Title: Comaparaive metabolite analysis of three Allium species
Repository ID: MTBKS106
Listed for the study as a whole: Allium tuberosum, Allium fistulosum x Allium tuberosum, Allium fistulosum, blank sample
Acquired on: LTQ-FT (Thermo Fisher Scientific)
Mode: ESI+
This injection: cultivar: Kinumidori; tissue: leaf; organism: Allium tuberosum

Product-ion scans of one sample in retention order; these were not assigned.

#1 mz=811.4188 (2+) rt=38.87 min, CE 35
[665.8211,131] [666.6097,108] [680.0748,705] [681.0406,119]
[722.6159,143] [736.2916,812] [737.0436,999] [788.1076,288]
[793.5207,90] [801.7057,78] [1065.5123,110] [1164.5391,236]
[1165.5554,144] [1221.5269,106]

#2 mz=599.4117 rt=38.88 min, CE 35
[209.1927,41] [221.1747,118] [247.0613,41] [281.2859,76]
[377.3840,49] [391.2658,45] [415.3480,48] [441.3406,50]
[489.4349,48] [507.3318,999] [563.4915,74] [581.3256,304]

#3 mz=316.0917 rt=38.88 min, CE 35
[133.1202,171] [151.1440,222] [172.9330,177] [176.1351,154]
[246.0216,159] [261.0483,999] [273.1016,370] [274.7077,824]
[279.0543,149] [288.2183,174] [297.2244,592] [298.0776,458]
[299.3242,168] [306.8646,634]

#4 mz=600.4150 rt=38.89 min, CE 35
[209.2681,56] [221.1569,165] [281.1723,59] [299.1165,49]
[364.1854,57] [377.2290,91] [391.1168,67] [441.2964,73]
[493.3723,44] [507.3055,999] [508.2845,307] [563.4419,94]
[581.3818,532] [582.4078,231]

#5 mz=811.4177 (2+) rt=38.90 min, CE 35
[665.7798,67] [666.5369,87] [680.0806,461] [681.0186,73]
[722.6580,159] [736.5981,999] [737.4608,188] [788.1503,172]
[793.6469,71] [1065.4723,92] [1164.4919,151] [1165.4648,89]
[1221.5825,64] [1222.6362,53]

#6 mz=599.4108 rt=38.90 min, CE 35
[221.1686,121] [281.1666,51] [364.3306,60] [377.2883,52]
[391.2316,52] [415.3486,64] [441.2332,49] [507.3400,999]
[563.4187,52] [581.3209,331]

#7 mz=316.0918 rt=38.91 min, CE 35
[236.1855,241] [250.0775,460] [260.9159,999] [269.1751,250]
[270.0535,463] [273.0400,466] [274.8530,298] [283.0821,406]
[288.1300,555] [292.6950,331] [295.1570,503] [301.1265,326]
[307.6646,324] [308.7343,292]

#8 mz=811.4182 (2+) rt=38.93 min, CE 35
[666.0678,198] [679.9135,564] [680.5585,484] [722.7368,230]
[736.3190,962] [737.0170,999] [788.0942,292] [793.2206,88]
[794.0601,105] [1065.4823,136] [1164.5546,308] [1165.5657,196]
[1221.5226,139] [1222.5557,88]

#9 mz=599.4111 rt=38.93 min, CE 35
[209.1481,63] [221.1867,139] [281.3156,48] [364.2913,48]
[377.3601,50] [415.3291,43] [441.4111,58] [489.4545,51]
[507.3413,999] [563.3851,75] [581.3177,401]

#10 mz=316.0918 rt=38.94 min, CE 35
[151.1313,162] [213.2499,142] [241.0150,157] [256.1700,112]
[260.9539,999] [273.2235,192] [274.0867,128] [275.0032,262]
[279.1705,209] [279.7812,113] [286.1033,138] [295.0977,186]
[298.0611,328] [301.2233,132]

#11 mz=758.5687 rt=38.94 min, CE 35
[427.0160,392] [428.3541,158] [429.0089,367] [441.9191,522]
[442.9519,392] [443.9931,365] [496.4565,145] [502.1516,277]
[504.9228,111] [516.0298,438] [517.1050,285] [518.0989,999]
[617.4357,120] [740.0307,737]

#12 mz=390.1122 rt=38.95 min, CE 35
[165.1500,123] [269.0941,103] [307.9190,999] [321.9845,172]
[335.0142,132] [346.1869,93] [361.7440,81] [368.2688,103]
[372.2931,192] [374.2216,118] [375.0880,294] [375.9858,199]
[381.2426,87] [388.0783,80]

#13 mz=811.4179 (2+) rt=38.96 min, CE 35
[666.0345,135] [680.0994,448] [681.0085,87] [722.6362,119]
[727.9482,61] [736.5529,999] [737.4966,175] [788.1234,158]
[793.1926,77] [801.7755,70] [1065.5312,65] [1164.5151,157]
[1165.5491,86] [1221.5413,59]

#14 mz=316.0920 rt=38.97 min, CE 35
[134.1778,205] [146.9676,489] [203.2106,326] [221.0323,424]
[260.9614,999] [262.7627,297] [269.9433,188] [270.7190,208]
[273.3153,782] [278.9758,250] [286.1137,426] [294.9284,335]
[297.1711,967] [297.8877,739]

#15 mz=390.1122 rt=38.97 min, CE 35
[164.9651,146] [184.1542,107] [298.1940,90] [308.0798,999]
[319.2870,100] [322.0992,199] [333.8450,137] [349.1973,254]
[362.3387,201] [367.4431,317] [372.2737,596] [375.1704,132]
[381.0835,191] [382.0458,94]

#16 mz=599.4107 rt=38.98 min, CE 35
[221.2158,113] [281.2476,48] [364.3024,47] [377.2061,69]
[391.3674,45] [415.3019,41] [441.3393,70] [489.4758,74]
[507.2846,999] [563.4592,87] [581.4702,413]

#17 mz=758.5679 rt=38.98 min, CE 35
[427.0015,99] [429.0938,241] [442.0488,170] [443.0218,189]
[443.9936,358] [496.5184,113] [502.2737,201] [505.0322,55]
[515.9392,438] [517.1429,493] [518.1481,999] [520.5537,59]
[722.4556,54] [740.0164,472]

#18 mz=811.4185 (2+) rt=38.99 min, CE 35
[666.0926,105] [680.1302,471] [681.0981,80] [722.4124,70]
[723.0754,94] [736.6057,999] [737.5399,144] [787.8079,76]
[788.6641,117] [793.1844,72] [1065.4498,65] [1164.5259,149]
[1165.5547,84] [1221.6118,59]

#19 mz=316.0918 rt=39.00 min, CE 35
[218.2572,233] [237.2212,189] [260.8887,571] [272.8592,999]
[273.9058,204] [275.0480,439] [277.2344,221] [280.2943,271]
[284.1750,284] [287.6989,452] [295.8585,445] [297.3183,272]
[298.2281,335] [307.9750,442]

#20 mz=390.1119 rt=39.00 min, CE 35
[165.0805,145] [307.8843,999] [321.6607,113] [327.3013,92]
[333.9857,173] [335.0858,190] [337.1606,108] [341.3040,128]
[361.9573,262] [371.1987,171] [372.2474,306] [374.7610,145]
[375.9921,113] [384.4225,148]

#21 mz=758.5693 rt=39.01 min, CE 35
[427.0367,162] [428.0693,151] [428.9935,155] [441.9362,306]
[442.8318,228] [444.0180,372] [501.1137,81] [502.3952,127]
[503.2413,95] [516.0529,550] [517.0728,342] [518.0208,999]
[722.4224,74] [739.9930,431]

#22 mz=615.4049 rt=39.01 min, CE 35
[221.2121,84] [389.2783,52] [429.2916,42] [505.2322,92]
[509.3145,63] [523.3697,999] [541.3843,47] [557.3834,90]
[579.4123,103] [597.3574,451]

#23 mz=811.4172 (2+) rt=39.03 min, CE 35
[666.0695,123] [679.8453,231] [680.5109,307] [722.5834,99]
[736.5711,999] [737.5503,201] [787.9016,115] [788.6631,90]
[793.2879,75] [801.7016,49] [1065.5061,70] [1164.5236,151]
[1165.5198,91] [1222.5756,56]

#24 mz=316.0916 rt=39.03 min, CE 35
[106.0256,71] [177.1707,138] [190.1505,72] [199.1432,88]
[226.0266,95] [260.9793,999] [272.0771,324] [273.1690,178]
[274.0871,117] [279.0194,99] [287.9826,160] [293.2972,70]
[301.1339,133] [307.8492,130]

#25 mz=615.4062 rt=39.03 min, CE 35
[209.1573,46] [221.1779,132] [389.2350,68] [411.3660,41]
[505.3752,96] [509.4146,73] [523.3419,999] [557.2885,65]
[579.3832,121] [597.3173,512]

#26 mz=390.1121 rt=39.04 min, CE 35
[142.9933,76] [164.1337,132] [184.0967,355] [247.9565,116]
[251.1674,150] [279.1690,71] [308.0492,999] [348.9846,132]
[361.2197,82] [362.1816,92] [371.2555,423] [372.3839,277]
[375.8185,194] [381.0348,149]

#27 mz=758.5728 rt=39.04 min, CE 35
[427.0316,116] [428.2819,99] [429.0754,292] [441.9182,407]
[443.0424,162] [444.0583,486] [501.2229,117] [502.3161,219]
[503.2269,80] [516.0976,432] [517.2065,346] [518.1050,999]
[740.1504,438] [745.4301,96]

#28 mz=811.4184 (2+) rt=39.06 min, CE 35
[666.0434,120] [679.8218,250] [680.4651,317] [722.6366,108]
[736.5927,999] [737.4926,185] [788.0790,184] [793.0730,67]
[794.1408,49] [801.8000,65] [1065.5364,76] [1164.5911,185]
[1165.5603,98] [1221.6388,75]

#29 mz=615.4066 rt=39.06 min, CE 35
[209.1649,45] [221.1791,132] [389.2992,65] [417.2997,42]
[505.3079,102] [509.2577,85] [523.3716,999] [541.2430,47]
[557.3965,77] [579.4051,87] [597.4641,494]

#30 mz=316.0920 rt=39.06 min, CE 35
[235.2117,281] [253.9301,146] [260.9035,999] [265.1116,135]
[273.2065,134] [276.1910,172] [279.1273,570] [286.3475,114]
[288.0651,135] [290.8724,119] [298.2000,382] [303.8867,193]
[307.2555,493] [309.9048,146]

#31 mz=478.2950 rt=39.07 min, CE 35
[337.2693,999]

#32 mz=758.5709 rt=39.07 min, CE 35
[427.0378,194] [428.0529,161] [429.0726,208] [441.9900,330]
[443.0392,133] [444.0668,330] [501.1354,87] [502.1309,216]
[503.0911,127] [516.0955,508] [517.1494,349] [518.0330,999]
[646.0991,93] [740.1655,463]

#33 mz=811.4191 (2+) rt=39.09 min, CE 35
[665.8448,129] [666.5276,110] [680.0989,766] [681.0077,172]
[722.6282,207] [736.3601,895] [737.1756,999] [788.0653,279]
[788.9876,97] [801.6675,105] [1065.4980,142] [1164.5520,270]
[1165.5601,158] [1221.5364,105]

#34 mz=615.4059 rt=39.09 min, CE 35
[221.1091,122] [363.2563,47] [389.3451,79] [411.3535,42]
[505.3572,101] [509.3326,62] [523.3482,999] [541.4776,44]
[557.2755,60] [579.4190,103] [597.3712,523]

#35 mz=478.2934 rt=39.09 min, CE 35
[337.2258,999]

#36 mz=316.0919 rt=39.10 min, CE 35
[151.1862,189] [261.0051,999] [267.7331,187] [269.1268,291]
[270.1490,200] [271.8257,189] [272.9969,317] [285.8454,216]
[293.2867,164] [297.3392,690] [298.2561,240] [300.2097,189]
[301.1584,259] [307.3779,312]

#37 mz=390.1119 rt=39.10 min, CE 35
[164.1253,297] [184.1135,922] [265.9118,138] [308.0260,999]
[321.7906,309] [337.6884,172] [343.8535,160] [349.0805,247]
[353.9963,263] [371.3821,270] [372.2401,645] [373.3980,117]
[374.8835,133] [375.8828,137]

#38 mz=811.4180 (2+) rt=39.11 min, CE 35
[666.0669,113] [680.0869,446] [681.0770,89] [722.3700,60]
[723.0634,60] [728.1398,55] [736.5848,999] [737.4913,209]
[788.0545,189] [793.1636,83] [801.7525,78] [1065.4243,65]
[1164.5089,155] [1165.5308,93]

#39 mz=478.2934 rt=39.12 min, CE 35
[337.2447,999]

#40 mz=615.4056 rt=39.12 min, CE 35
[221.2308,125] [287.2830,45] [389.3281,55] [465.4069,44]
[505.3423,82] [509.2318,63] [523.4273,999] [541.3738,50]
[557.2914,64] [579.3502,90] [597.4312,501]

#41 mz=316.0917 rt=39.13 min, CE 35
[151.0245,246] [204.1458,154] [261.0097,999] [268.2635,141]
[270.1837,593] [273.2009,674] [284.0777,164] [288.1789,375]
[292.8085,374] [294.0517,351] [297.2474,578] [298.2131,725]
[299.0984,246] [308.0025,153]

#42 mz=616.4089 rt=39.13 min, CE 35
[221.1010,180] [287.2932,51] [389.0862,90] [429.3298,51]
[505.3180,102] [509.2643,62] [523.3122,999] [524.4087,374]
[541.3425,49] [557.3158,73] [579.3222,88] [580.4539,44]
[597.3399,670] [598.3709,254]

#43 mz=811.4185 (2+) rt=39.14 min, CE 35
[665.8287,70] [666.6313,82] [680.0939,447] [681.0840,98]
[722.6116,103] [736.6052,999] [737.4659,191] [788.1144,170]
[789.1352,52] [793.6330,66] [1065.4948,67] [1164.5222,138]
[1165.5670,86] [1221.5894,62]

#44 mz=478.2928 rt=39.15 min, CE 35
[337.2842,999] [460.2534,43]

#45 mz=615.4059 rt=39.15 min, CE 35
[209.2274,47] [221.1956,123] [287.2524,42] [389.2665,48]
[429.3809,51] [505.3105,117] [509.4633,65] [523.3739,999]
[557.3802,78] [579.5849,80] [597.4631,464]

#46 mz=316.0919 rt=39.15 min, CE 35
[177.0261,240] [181.0912,136] [261.0105,999] [271.1024,236]
[273.1356,362] [280.8775,123] [283.2213,160] [285.2684,106]
[288.0579,582] [297.8606,242] [299.3513,138] [300.1110,149]
[306.8052,189] [307.7874,117]

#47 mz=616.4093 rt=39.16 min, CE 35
[221.1629,170] [287.2429,60] [363.3651,61] [389.2628,91]
[429.3384,56] [505.3088,109] [509.3577,89] [523.3094,999]
[524.2689,347] [541.3682,62] [557.3398,76] [579.3785,93]
[597.3951,703] [598.3588,322]

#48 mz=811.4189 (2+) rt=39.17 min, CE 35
[665.8506,61] [666.5834,99] [680.1041,510] [681.0679,72]
[722.6796,121] [736.5761,999] [737.4915,196] [788.0877,194]
[793.6440,80] [801.7635,73] [1065.5131,74] [1164.5146,138]
[1165.5432,95] [1221.5853,63]

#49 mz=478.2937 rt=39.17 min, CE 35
[337.3031,999]

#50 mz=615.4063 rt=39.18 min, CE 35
[221.1782,117] [287.2448,45] [363.1801,43] [389.3837,52]
[429.3546,44] [505.3383,83] [509.2906,55] [523.2804,999]
[557.4511,74] [579.3835,97] [597.3615,498]

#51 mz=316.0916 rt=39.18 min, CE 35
[172.9713,166] [257.9721,298] [259.2373,186] [261.0100,999]
[271.8404,176] [273.2146,351] [279.0178,248] [288.2144,755]
[294.2423,198] [297.2712,550] [298.1394,413] [301.1947,257]
[307.1435,384] [308.1104,314]

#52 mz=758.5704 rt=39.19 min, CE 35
[394.8011,53] [427.1468,133] [428.0192,120] [428.9930,123]
[442.0338,231] [443.0674,176] [444.0610,385] [478.3975,47]
[502.3348,86] [503.1238,48] [515.9949,264] [516.9177,303]
[518.0424,999] [740.1038,442]

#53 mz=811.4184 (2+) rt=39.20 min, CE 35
[665.7850,74] [666.5193,89] [680.1259,444] [681.0888,77]
[722.3741,80] [723.1225,104] [736.5735,999] [737.5102,202]
[788.1712,179] [801.9749,51] [1065.4415,60] [1164.5469,147]
[1165.5654,93] [1221.5452,54]

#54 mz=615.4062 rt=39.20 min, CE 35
[221.1857,90] [287.2866,41] [289.2867,42] [389.2363,54]
[429.3391,45] [505.2805,89] [509.4323,72] [523.2863,999]
[557.3790,61] [579.3576,75] [597.3538,472]

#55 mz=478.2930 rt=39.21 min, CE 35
[337.2426,999] [460.1996,41]

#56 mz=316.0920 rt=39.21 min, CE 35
[199.0691,150] [222.0541,319] [251.1039,128] [260.8691,647]
[273.0302,999] [285.9112,294] [287.2057,151] [288.1592,328]
[294.8402,130] [295.7239,265] [297.3032,427] [298.2289,249]
[306.9619,332] [308.0443,421]

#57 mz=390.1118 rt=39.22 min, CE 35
[164.0922,135] [165.1004,121] [184.2188,235] [307.9772,999]
[321.9208,260] [332.7559,180] [349.3181,222] [361.1817,184]
[366.8593,127] [371.2465,264] [372.3015,353] [374.8161,211]
[375.9385,124] [381.9342,303]

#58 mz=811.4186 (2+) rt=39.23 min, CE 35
[665.7554,67] [666.5164,79] [680.0645,458] [680.9943,83]
[722.7213,130] [736.5724,999] [737.4212,163] [788.0651,181]
[788.9816,53] [793.2288,79] [1065.5396,71] [1164.5143,158]
[1165.4824,96] [1221.5999,74]

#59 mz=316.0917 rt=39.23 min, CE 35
[133.0082,230] [151.0340,192] [213.0415,307] [229.0540,297]
[255.2938,165] [260.8758,999] [272.2146,221] [273.1011,993]
[275.0059,422] [279.1839,562] [288.0457,308] [297.2898,557]
[298.2036,489] [307.8689,204]

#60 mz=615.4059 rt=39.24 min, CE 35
[211.2249,47] [221.1248,144] [287.3059,60] [289.2907,57]
[363.2685,49] [387.4049,59] [389.2739,64] [505.3547,93]
[509.3000,70] [523.3282,999] [541.4004,68] [557.4177,93]
[579.4221,101] [597.4424,587]

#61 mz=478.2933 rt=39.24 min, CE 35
[337.2820,999] [460.1640,45]

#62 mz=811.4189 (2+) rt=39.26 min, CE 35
[666.0740,140] [680.0764,529] [680.9561,104] [722.4368,92]
[723.0852,80] [736.5866,999] [737.5098,232] [787.8514,123]
[788.4699,89] [793.1812,84] [802.1615,58] [1065.4637,80]
[1164.5066,165] [1165.5182,103]

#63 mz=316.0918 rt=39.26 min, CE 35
[133.0160,130] [207.0882,144] [240.2780,133] [245.8129,322]
[261.0627,999] [272.9559,303] [274.9965,246] [279.2151,496]
[287.1202,246] [297.8387,364] [300.7187,339] [305.7486,310]
[306.7139,274] [307.9900,118]

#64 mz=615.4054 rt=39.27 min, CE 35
[221.2265,152] [233.2045,41] [247.2165,44] [363.4250,42]
[389.2797,55] [411.2595,47] [465.4759,45] [505.3902,108]
[509.3064,67] [523.3340,999] [557.3050,55] [579.4036,77]
[597.3704,516]

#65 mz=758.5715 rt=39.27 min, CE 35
[412.8958,128] [427.1046,101] [429.0861,188] [441.8738,287]
[442.9507,344] [444.0264,386] [502.5460,299] [516.0131,350]
[517.0252,234] [518.0071,999] [575.5142,85] [645.3922,79]
[711.8333,88] [740.0103,311]

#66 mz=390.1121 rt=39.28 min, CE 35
[164.0695,441] [165.0174,240] [184.1760,193] [308.0077,999]
[322.1136,197] [342.8958,187] [347.9880,176] [349.1017,280]
[362.0272,416] [371.3481,266] [372.3215,420] [373.8079,250]
[375.8444,287] [380.7107,334]

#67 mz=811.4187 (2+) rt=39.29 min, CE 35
[666.0339,104] [680.0780,441] [680.8784,76] [722.5325,122]
[736.6008,999] [737.5213,142] [787.8039,94] [788.5009,121]
[793.2366,58] [801.7591,51] [1065.4639,65] [1164.5602,160]
[1165.5471,98] [1221.5552,54]

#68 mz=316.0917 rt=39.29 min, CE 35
[145.8791,107] [251.1143,166] [255.2788,125] [261.0091,999]
[265.0491,95] [273.0656,239] [278.8708,114] [284.3539,210]
[286.9055,101] [298.2134,276] [300.7287,185] [306.3382,274]
[307.3611,171] [308.0053,112]

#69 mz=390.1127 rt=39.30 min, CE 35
[165.1307,169] [289.8620,119] [304.9045,117] [307.8888,999]
[319.2217,167] [322.0298,450] [342.4079,113] [346.2444,123]
[349.1854,267] [354.0164,195] [363.0245,117] [372.1644,717]
[375.0219,295] [375.9708,184]

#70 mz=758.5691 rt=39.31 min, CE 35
[427.0011,127] [429.1472,355] [441.9542,354] [443.0081,157]
[443.8986,460] [478.3295,119] [496.3610,104] [501.2288,100]
[502.5474,250] [516.1028,601] [517.1415,552] [518.0630,999]
[646.1487,126] [740.0829,248]

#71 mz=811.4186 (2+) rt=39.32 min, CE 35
[665.8323,79] [666.6418,86] [680.1039,442] [681.0384,115]
[722.6656,141] [736.5960,999] [737.5362,186] [788.1290,178]
[793.7115,61] [801.7687,60] [1065.5176,66] [1164.5049,179]
[1165.5042,110] [1221.5782,58]

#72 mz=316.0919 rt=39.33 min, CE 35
[223.0818,201] [250.0109,188] [255.8981,189] [259.1309,302]
[260.3111,212] [260.9933,867] [267.2729,258] [272.7649,999]
[274.1675,224] [278.8501,389] [283.0485,173] [286.9076,196]
[299.1306,229] [301.9487,237]

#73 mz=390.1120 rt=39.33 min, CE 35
[164.2133,212] [165.1933,237] [255.2042,94] [308.0353,999]
[321.8738,103] [332.7715,100] [344.1884,163] [349.1373,109]
[354.3951,148] [367.1978,94] [372.2499,425] [375.1343,322]
[376.0719,140] [380.7999,316]

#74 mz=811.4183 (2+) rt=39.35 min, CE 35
[666.0294,129] [679.8355,320] [680.5070,331] [722.3867,70]
[723.0695,84] [736.5683,999] [737.4670,181] [788.1939,178]
[789.0638,65] [793.2458,85] [801.7425,71] [1065.5254,76]
[1164.5615,164] [1165.5710,107]

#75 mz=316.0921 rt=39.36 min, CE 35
[151.1981,99] [161.0905,86] [228.8938,167] [244.2021,87]
[244.9016,150] [260.9756,999] [272.8702,346] [274.8040,528]
[277.8547,200] [288.1467,396] [293.3495,97] [297.2872,310]
[298.1893,294] [299.2307,179]

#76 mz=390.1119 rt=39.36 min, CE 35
[164.1797,320] [165.1953,234] [261.1795,119] [303.1276,140]
[307.9885,999] [343.7987,153] [349.2615,289] [354.4267,136]
[362.1528,267] [371.2076,299] [372.1201,339] [373.0558,170]
[375.0480,294] [375.9522,338]

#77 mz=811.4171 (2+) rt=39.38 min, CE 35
[666.0866,201] [680.0703,836] [680.9854,173] [722.6725,209]
[736.3040,869] [737.0627,999] [788.0722,355] [788.9955,79]
[793.6605,166] [801.6768,125] [1065.4084,108] [1066.3989,78]
[1164.5393,294] [1165.6240,165]

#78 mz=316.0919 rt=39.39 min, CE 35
[182.1013,168] [202.2213,153] [213.1162,521] [223.2559,215]
[259.0107,179] [260.9546,999] [262.2527,147] [269.1693,219]
[270.2764,259] [273.1707,423] [288.1375,383] [297.7212,454]
[306.7458,665] [308.1463,278]

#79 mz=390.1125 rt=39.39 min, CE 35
[164.1176,165] [165.0785,166] [298.3632,205] [308.0205,999]
[321.8571,174] [347.1185,258] [349.2582,246] [361.6691,163]
[372.2299,348] [373.0339,140] [374.8003,185] [375.9009,122]
[380.1303,141] [381.0984,172]

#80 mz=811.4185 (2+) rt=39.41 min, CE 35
[665.8514,73] [666.5674,65] [680.0533,484] [681.0235,92]
[722.6280,134] [736.6118,999] [737.5051,207] [787.8448,100]
[788.6496,127] [793.2524,58] [1065.4691,65] [1164.5306,186]
[1165.5259,98] [1221.5757,69]

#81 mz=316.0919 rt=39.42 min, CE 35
[213.0646,138] [255.2175,133] [256.2948,138] [261.0040,999]
[264.9544,203] [273.2097,482] [274.2538,215] [274.9949,245]
[278.9296,431] [283.3068,121] [286.0853,116] [297.7986,765]
[300.3193,247] [307.2095,369]

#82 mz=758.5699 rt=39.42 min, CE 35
[427.0265,116] [427.9732,160] [429.0103,208] [442.0707,333]
[443.2015,147] [444.1578,323] [478.1923,71] [503.1862,80]
[516.0433,379] [517.1550,339] [518.0826,999] [558.9161,220]
[592.0743,114] [739.9552,316]

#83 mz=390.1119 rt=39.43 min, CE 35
[164.1700,190] [298.3552,432] [308.0056,999] [321.9858,182]
[328.2874,101] [341.0265,95] [342.9074,136] [344.2443,97]
[349.1018,217] [362.7568,231] [364.0066,112] [371.3837,220]
[372.3610,345] [381.1267,242]

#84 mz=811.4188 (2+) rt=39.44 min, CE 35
[665.7598,88] [666.5289,68] [680.0887,470] [681.0338,108]
[722.6370,109] [736.5903,999] [737.5049,199] [788.1055,203]
[789.1437,63] [793.1164,66] [801.7393,65] [1065.4515,65]
[1164.5469,132] [1165.5636,118]

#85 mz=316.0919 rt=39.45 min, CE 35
[145.0354,206] [205.8286,171] [212.0631,210] [221.1102,163]
[242.0367,243] [255.0256,463] [261.0661,999] [272.3430,416]
[273.1495,923] [274.7929,297] [278.9053,248] [283.1292,224]
[288.1070,278] [297.7986,912]

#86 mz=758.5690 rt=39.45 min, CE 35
[427.1575,123] [428.2848,109] [429.0799,161] [441.9498,161]
[443.0120,165] [444.0208,320] [478.4316,82] [496.3679,114]
[502.2035,131] [515.9663,409] [517.0654,299] [518.0184,999]
[558.8384,497] [740.0721,432]

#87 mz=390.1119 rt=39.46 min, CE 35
[296.2676,317] [298.3083,901] [307.8187,999] [321.8351,237]
[334.3182,127] [344.0927,240] [349.2184,264] [361.2168,191]
[364.9156,122] [372.0625,418] [372.9478,173] [375.1222,215]
[381.9046,171] [382.6567,131]

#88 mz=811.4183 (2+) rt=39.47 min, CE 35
[666.0384,108] [680.0579,470] [680.9510,123] [722.6740,132]
[736.5889,999] [737.4706,196] [788.1384,182] [789.0395,59]
[793.6363,61] [801.6353,76] [1065.5219,87] [1164.5222,174]
[1165.5857,112] [1222.4631,54]

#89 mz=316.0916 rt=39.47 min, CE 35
[203.1809,104] [204.1514,103] [246.1126,123] [257.0267,83]
[261.0922,999] [270.0394,337] [273.2392,470] [274.2354,141]
[277.6971,117] [279.2397,105] [285.9606,109] [287.2544,126]
[294.1853,192] [298.7545,122]

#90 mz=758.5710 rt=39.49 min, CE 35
[427.0080,78] [428.4135,135] [429.1101,175] [441.9536,271]
[442.9520,184] [443.9877,256] [496.4424,125] [502.4475,109]
[516.0339,443] [517.3140,431] [518.1406,999] [559.0414,308]
[739.9914,255] [741.9825,74]

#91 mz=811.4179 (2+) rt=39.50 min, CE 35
[666.0101,115] [680.1140,438] [681.0231,113] [722.6287,121]
[736.5832,999] [737.4863,208] [788.1631,171] [793.1979,60]
[801.7221,69] [1065.4729,81] [1164.5348,114] [1165.5662,106]
[1221.6111,74] [1222.6162,48]
